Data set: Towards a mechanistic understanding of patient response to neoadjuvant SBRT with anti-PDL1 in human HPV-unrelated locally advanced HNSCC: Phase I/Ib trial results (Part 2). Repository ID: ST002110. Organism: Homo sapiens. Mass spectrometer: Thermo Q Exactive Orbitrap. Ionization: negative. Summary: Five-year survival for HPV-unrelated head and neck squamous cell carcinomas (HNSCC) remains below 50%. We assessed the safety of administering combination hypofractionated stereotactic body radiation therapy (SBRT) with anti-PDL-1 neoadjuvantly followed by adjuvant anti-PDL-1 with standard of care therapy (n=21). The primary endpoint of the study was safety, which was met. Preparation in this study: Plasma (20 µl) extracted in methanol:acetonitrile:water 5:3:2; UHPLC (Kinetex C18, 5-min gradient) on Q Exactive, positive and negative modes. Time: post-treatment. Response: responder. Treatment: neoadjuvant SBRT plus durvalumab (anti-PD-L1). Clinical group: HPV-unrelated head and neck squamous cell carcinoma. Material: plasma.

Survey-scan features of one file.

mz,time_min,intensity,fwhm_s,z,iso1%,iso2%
145.022,2.86,3.1e4,2,-,-,-
828.577,2.86,3.0e4,5,-,-,-
278.116,2.86,2.9e4,11,-,-,-
255.100,2.86,2.8e4,5,-,-,-
125.009,2.86,2.4e4,8,-,-,-
164.082,2.86,2.4e4,5,-,-,-
241.217,2.86,1.4e5,2,-,-,-
86.023,2.88,2.4e4,14,-,-,-
122.071,2.88,1.8e4,2,-,-,-
276.100,2.90,2.5e4,4,-,-,-
137.993,2.90,2.0e4,3,-,-,-
267.233,2.92,1.5e5,2,-,-,-
178.036,2.92,3.4e4,12,-,-,-
278.079,2.92,3.4e4,5,-,-,-
186.030,2.92,2.7e4,3,-,-,-
175.049,2.92,2.6e4,25,-,-,-
242.079,2.92,2.5e4,8,-,-,-
134.011,2.92,2.5e4,4,-,-,-
265.096,2.92,2.4e4,4,-,-,-
251.080,2.92,2.4e4,3,-,-,-
200.045,2.92,2.4e4,3,-,-,-
172.014,2.92,2.3e4,3,-,-,-
114.008,2.92,1.1e5,10,-,-,-
147.019,2.92,3.7e4,28,-,-,-
201.060,2.92,2.2e4,1,-,-,-
154.027,2.93,1.3e5,6,-,-,-
143.024,2.93,3.3e4,9,-,-,-
236.057,2.93,2.5e4,3,-,-,-
232.037,2.93,3.3e4,9,-,-,-
226.061,2.93,3.2e4,10,-,-,-
126.008,2.96,2.8e4,6,-,-,-
91.005,2.96,2.7e4,2,-,-,-
214.060,2.96,2.6e4,9,-,-,-
136.033,2.96,2.4e4,3,-,-,-
143.043,2.96,2.3e4,4,-,-,-
331.264,2.97,1.6e5,1,-,-,-
861.549,2.97,4.3e4,9,-,-,-
249.053,2.97,3.9e4,9,-,-,-
256.059,2.97,3.2e4,19,-,-,-
367.261,2.97,2.9e4,2,-,-,-
478.293,2.97,2.7e4,2,-,-,-
253.809,2.97,2.7e4,8,-,-,-
129.045,2.97,2.6e4,4,-,-,-
148.070,2.98,2.4e4,3,-,-,-
136.890,2.98,5.6e4,11,-,-,-
268.095,2.98,4.2e4,12,-,-,-
164.029,2.99,3.0e4,3,-,-,-
150.049,2.99,2.7e4,6,-,-,-
149.082,2.99,3.3e4,43,-,-,-
199.081,2.99,3.0e4,6,-,-,-
291.111,2.99,2.9e4,7,-,-,-
104.000,3.00,3.3e4,11,-,-,-
116.011,3.00,3.2e4,11,-,-,-
139.050,3.00,3.1e4,3,-,-,-
278.079,3.00,3.1e4,5,-,-,-
112.014,3.00,3.1e4,8,-,-,-
188.045,3.00,3.0e4,22,-,-,-
203.044,3.00,2.9e4,4,-,-,-
137.993,3.00,2.9e4,6,-,-,-
125.009,3.00,2.6e4,4,-,-,-
92.013,3.01,4.2e4,21,-,-,-
211.049,3.01,3.9e4,11,-,-,-
111.038,3.01,3.5e4,20,-,-,-
141.029,3.01,3.4e4,19,-,-,-
168.019,3.01,3.3e4,5,-,-,-
92.032,3.01,3.0e4,6,-,-,-
253.048,3.01,3.0e4,5,-,-,-
178.025,3.01,2.4e4,2,-,-,-
283.264,3.01,4.9e4,10,-,-,-
173.029,3.01,4.2e4,19,-,-,-
215.104,3.01,3.4e4,6,-,-,-
176.093,3.01,3.2e4,9,-,-,-
254.043,3.01,3.1e4,6,-,-,-
187.098,3.01,2.9e4,4,-,-,-
170.071,3.01,2.8e4,6,-,-,-
215.057,3.02,2.8e4,3,-,-,-
158.911,3.02,2.8e4,6,-,-,-
249.053,3.04,3.4e4,2,-,-,-
127.014,3.04,3.1e4,20,-,-,-
135.006,3.04,2.8e4,3,-,-,-
179.023,3.05,4.3e4,2,-,-,-
94.028,3.05,4.2e4,19,-,-,-
276.100,3.05,4.0e4,5,-,-,-
139.014,3.05,3.4e4,14,-,-,-
175.036,3.05,3.2e4,15,-,-,-
172.014,3.05,3.2e4,3,-,-,-
255.100,3.05,2.9e4,2,-,-,-
125.009,3.05,2.8e4,5,-,-,-
83.000,3.05,2.7e4,4,-,-,-
265.096,3.05,2.6e4,3,-,-,-
520.392,3.06,3.9e4,4,-,-,-
176.033,3.07,2.9e4,7,-,-,-
192.015,3.07,5.0e4,19,-,-,-
117.032,3.07,2.8e4,6,-,-,-
157.027,3.08,4.1e4,17,-,-,-
147.049,3.08,3.1e4,13,-,-,-
124.027,3.08,3.3e4,10,-,-,-
201.065,3.08,2.8e4,4,-,-,-
212.021,3.08,2.6e4,2,-,-,-
585.528,3.09,1.5e5,2,1,41,-
351.220,3.09,9.8e4,2,-,-,-
178.049,3.09,4.0e4,5,-,-,-
186.053,3.09,3.2e4,4,-,-,-
238.073,3.11,2.5e4,3,-,-,-
251.080,3.11,2.5e4,3,-,-,-
186.030,3.12,3.3e4,10,-,-,-
121.059,3.13,6.7e4,50,-,-,-
206.031,3.13,5.6e4,14,-,-,-
187.081,3.13,5.2e4,39,-,-,-
191.020,3.13,5.0e4,14,-,-,-
885.549,3.13,4.7e4,5,-,-,-
100.022,3.13,4.2e4,16,-,-,-
150.041,3.13,3.9e4,19,-,-,-
242.079,3.13,3.8e4,4,-,-,-
160.014,3.14,1.6e5,50,-,-,-
317.225,3.14,1.5e5,2,-,-,-
199.062,3.14,9.1e4,37,-,-,-
199.025,3.14,6.6e4,37,-,-,-
184.038,3.14,6.2e4,43,-,-,-
195.030,3.14,5.5e4,46,-,-,-
185.010,3.14,5.5e4,20,-,-,-
198.029,3.14,5.3e4,37,-,-,-
72.992,3.14,4.3e4,22,-,-,-
181.039,3.14,4.3e4,10,-,-,-
136.998,3.14,4.2e4,4,-,-,-
214.060,3.14,4.0e4,6,-,-,-
247.048,3.14,3.9e4,3,-,-,-
126.008,3.14,3.8e4,11,-,-,-
211.049,3.14,3.4e4,3,-,-,-
114.008,3.15,1.6e5,13,-,-,-
377.236,3.15,1.6e5,3,-,-,-
173.057,3.15,1.1e5,37,-,-,-
248.069,3.15,1.0e5,46,-,-,-
136.890,3.15,1.0e5,4,-,-,-
365.264,3.15,8.6e4,12,-,-,-
133.059,3.15,8.2e4,41,-,-,-
262.084,3.15,7.1e4,38,-,-,-
278.116,3.15,5.8e4,4,-,-,-
230.068,3.15,5.4e4,38,-,-,-
147.043,3.15,4.9e4,15,-,-,-
249.064,3.15,4.4e4,13,-,-,-
254.116,3.15,4.4e4,7,-,-,-
214.092,3.15,4.2e4,4,-,-,-
176.093,3.15,4.2e4,5,-,-,-
148.070,3.15,4.0e4,12,-,-,-
509.361,3.15,4.0e4,4,-,-,-
236.032,3.15,3.9e4,2,-,-,-
293.127,3.15,3.6e4,3,-,-,-
108.032,3.15,3.6e4,3,-,-,-
289.095,3.15,3.6e4,2,-,-,-
254.043,3.15,3.5e4,4,-,-,-
311.169,3.15,3.4e4,4,-,-,-
211.062,3.15,3.2e4,5,-,-,-
177.077,3.15,1.0e5,40,-,-,-
92.032,3.15,4.3e4,7,-,-,-
239.032,3.15,3.0e4,6,-,-,-
265.095,3.16,3.4e4,7,-,-,-
114.018,3.16,3.1e4,2,-,-,-
122.054,3.18,4.4e4,27,-,-,-
199.081,3.18,4.3e4,3,-,-,-
114.008,3.19,1.5e5,1,-,-,-
390.312,3.19,3.9e4,2,-,-,-
193.051,3.20,3.5e4,2,-,-,-
197.046,3.20,1.4e5,33,-,-,-
209.021,3.20,8.3e4,20,-,-,-
156.007,3.20,8.2e4,48,-,-,-
243.063,3.20,7.4e4,49,-,-,-
197.021,3.20,7.3e4,45,-,-,-
250.048,3.20,7.0e4,38,-,-,-
127.015,3.20,5.2e4,13,-,-,-
212.021,3.20,5.0e4,13,-,-,-
91.005,3.20,4.5e4,7,-,-,-
104.000,3.20,3.9e4,6,-,-,-
191.020,3.20,3.8e4,2,-,-,-
253.048,3.20,2.9e4,2,-,-,-
200.045,3.21,4.6e4,3,-,-,-
214.055,3.21,3.6e4,4,-,-,-
251.080,3.21,3.3e4,3,-,-,-
195.054,3.22,5.2e4,42,-,-,-
178.049,3.22,2.8e4,5,-,-,-
194.034,3.22,7.7e4,34,-,-,-
276.100,3.22,4.4e4,11,-,-,-
196.038,3.22,4.2e4,13,-,-,-
136.033,3.22,3.6e4,7,-,-,-
197.070,3.22,3.4e4,3,-,-,-
520.393,3.23,6.3e4,8,-,-,-
182.034,3.23,5.2e4,25,-,-,-
255.100,3.23,4.0e4,12,-,-,-
159.938,3.23,3.7e4,7,-,-,-
96.031,3.24,4.3e4,11,-,-,-
224.045,3.24,3.1e4,4,-,-,-
91.012,3.25,1.7e5,48,-,-,-
210.053,3.25,1.1e5,45,-,-,-
107.995,3.25,9.3e4,36,-,-,-
190.072,3.25,8.9e4,38,-,-,-
109.022,3.25,8.8e4,37,-,-,-
802.560,3.25,8.1e4,9,-,-,-
162.049,3.25,8.1e4,39,-,-,-
157.034,3.25,7.9e4,43,-,-,-
134.054,3.25,7.6e4,52,-,-,-
